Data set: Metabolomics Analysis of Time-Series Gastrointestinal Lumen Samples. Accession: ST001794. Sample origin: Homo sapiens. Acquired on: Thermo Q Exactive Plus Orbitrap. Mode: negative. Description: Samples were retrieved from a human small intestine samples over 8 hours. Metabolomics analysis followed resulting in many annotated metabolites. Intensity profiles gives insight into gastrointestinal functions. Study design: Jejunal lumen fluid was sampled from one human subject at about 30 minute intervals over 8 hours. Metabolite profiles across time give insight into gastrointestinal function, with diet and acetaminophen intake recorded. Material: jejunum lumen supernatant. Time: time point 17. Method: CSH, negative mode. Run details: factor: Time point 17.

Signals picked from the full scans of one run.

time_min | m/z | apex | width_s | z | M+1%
0.42 | 141.0453 | 2.1e5 | 2 | - | -
0.43 | 223.0185 | 8.2e5 | 3 | - | -
0.43 | 154.9456 | 6.5e5 | 2 | - | -
0.43 | 172.9562 | 6.1e5 | 2 | - | -
0.43 | 185.1165 | 2.6e5 | 2 | - | -
0.43 | 138.9857 | 2.1e5 | 3 | - | -
0.43 | 143.1060 | 1.6e5 | 5 | - | -
0.44 | 156.9891 | 2.7e5 | 4 | - | -
0.44 | 212.0545 | 2.4e5 | 2 | - | -
0.45 | 494.3062 | 8.7e5 | 2 | - | -
0.45 | 963.5948 | 7.5e5 | 2 | - | -
0.45 | 493.3140 | 6.6e5 | 2 | - | -
0.45 | 470.2856 | 6.5e5 | 2 | - | -
0.45 | 495.3308 | 4.9e5 | 4 | - | -
0.45 | 492.3117 | 4.8e5 | 2 | - | -
0.45 | 497.2751 | 4.6e5 | 3 | - | -
0.45 | 935.5944 | 3.0e5 | 2 | - | -
0.45 | 548.2296 | 8.0e5 | 3 | - | -
0.45 | 352.0843 | 3.5e5 | 2 | - | -
0.45 | 450.9284 | 3.0e5 | 3 | - | -
0.45 | 445.7033 | 1.6e5 | 3 | - | -
0.45 | 211.1322 | 1.6e5 | 3 | - | -
0.45 | 231.0319 | 1.3e5 | 2 | - | -
0.46 | 580.2897 | 6.3e5 | 3 | 1 | 59
0.46 | 124.8226 | 2.4e5 | 3 | - | -
0.47 | 124.5744 | 6.2e5 | 3 | - | -
0.47 | 121.0276 | 5.8e5 | 2 | - | -
0.47 | 969.5813 | 3.9e5 | 2 | - | -
0.47 | 498.0816 | 4.5e5 | 3 | - | -
0.47 | 463.3047 | 1.8e5 | 2 | - | -
0.47 | 491.3173 | 1.7e5 | 3 | - | -
0.48 | 212.1333 | 9.0e5 | 3 | - | -
0.48 | 509.3091 | 8.6e5 | 2 | 1 | 36
0.48 | 144.0436 | 6.9e5 | 2 | - | -
0.48 | 612.3100 | 6.8e5 | 4 | - | -
0.48 | 304.2123 | 6.5e5 | 3 | - | -
0.48 | 212.0580 | 5.4e5 | 2 | - | -
0.48 | 309.1694 | 5.3e5 | 2 | - | -
0.48 | 446.3253 | 4.3e5 | 1 | - | -
0.48 | 557.3117 | 2.4e5 | 2 | - | -
0.48 | 358.1494 | 1.4e5 | 2 | - | -
0.49 | 158.9737 | 6.0e5 | 17 | - | -
0.49 | 476.3360 | 4.6e5 | 2 | - | -
0.49 | 529.2815 | 3.6e5 | 1 | - | -
0.49 | 138.0179 | 3.5e5 | 2 | - | -
0.49 | 165.0389 | 2.1e5 | 1 | - | -
0.49 | 213.1481 | 2.1e5 | 3 | - | -
0.50 | 555.2965 | 6.4e5 | 2 | - | -
0.50 | 305.0215 | 2.7e5 | 3 | - | -
0.50 | 335.0756 | 2.5e5 | 3 | - | -
0.50 | 491.3356 | 1.6e5 | 2 | - | -
0.50 | 125.8984 | 1.3e5 | 2 | - | -
0.50 | 140.9845 | 1.2e5 | 2 | - | -
0.50 | 513.2866 | 6.5e5 | 2 | - | -
0.50 | 126.9995 | 6.2e5 | 12 | - | -
0.50 | 387.0238 | 1.1e5 | 4 | - | -
0.51 | 239.1275 | 4.6e5 | 2 | - | -
0.51 | 407.2782 | 3.1e5 | 2 | - | -
0.51 | 178.9435 | 1.7e5 | 19 | - | -
0.52 | 176.9476 | 6.4e5 | 51 | - | -
0.52 | 557.3121 | 3.1e5 | 2 | - | -
0.52 | 118.0280 | 1.2e5 | 2 | - | -
0.52 | 241.1793 | 9.7e4 | 7 | - | -
0.53 | 143.1060 | 4.4e5 | 3 | - | -
0.53 | 120.5729 | 4.4e5 | 2 | - | -
0.53 | 313.1179 | 3.3e5 | 3 | - | -
0.53 | 212.9258 | 3.1e5 | 5 | - | -
0.53 | 514.3122 | 3.0e5 | 2 | - | -
0.53 | 135.0340 | 2.3e5 | 10 | - | -
0.53 | 549.2864 | 2.1e5 | 2 | - | -
0.53 | 120.5756 | 2.0e5 | 2 | - | -
0.53 | 155.1060 | 2.0e5 | 2 | - | -
0.53 | 211.2267 | 1.4e5 | 7 | - | -
0.53 | 152.0335 | 1.1e5 | 3 | - | -
0.53 | 212.0200 | 8.8e5 | 1 | - | -
0.53 | 493.3510 | 2.2e5 | 2 | 1 | 50
0.53 | 492.2767 | 1.7e5 | 2 | - | -
0.53 | 513.3409 | 1.6e5 | 2 | - | -
0.53 | 495.2763 | 1.4e5 | 2 | - | -
0.53 | 527.3026 | 1.2e5 | 2 | - | -
0.54 | 156.9417 | 3.5e5 | 54 | - | -
0.54 | 490.3518 | 1.7e5 | 2 | - | -
0.54 | 212.0512 | 1.5e5 | 4 | - | -
0.54 | 268.9000 | 1.4e5 | 7 | - | -
0.54 | 364.8872 | 1.2e5 | 5 | - | -
0.55 | 375.2401 | 5.5e5 | 2 | - | -
0.55 | 402.2589 | 4.3e5 | 2 | - | -
0.55 | 449.2524 | 4.2e5 | 2 | - | -
0.55 | 639.4083 | 2.0e5 | 1 | - | -
0.55 | 377.2369 | 1.7e5 | 1 | - | -
0.55 | 537.3227 | 1.3e5 | 3 | - | -
0.55 | 319.1899 | 9.8e4 | 2 | - | -
0.56 | 212.1324 | 9.0e5 | 2 | - | -
0.56 | 212.0547 | 3.7e5 | 5 | - | -
0.56 | 249.1483 | 3.3e5 | 2 | - | -
0.56 | 335.2213 | 3.0e5 | 4 | 1 | 31
0.56 | 143.0484 | 4.6e5 | 2 | - | -
0.56 | 169.1217 | 4.4e5 | 3 | - | -
0.56 | 288.9073 | 3.7e5 | 13 | - | -
0.56 | 577.3723 | 1.1e5 | 5 | - | -
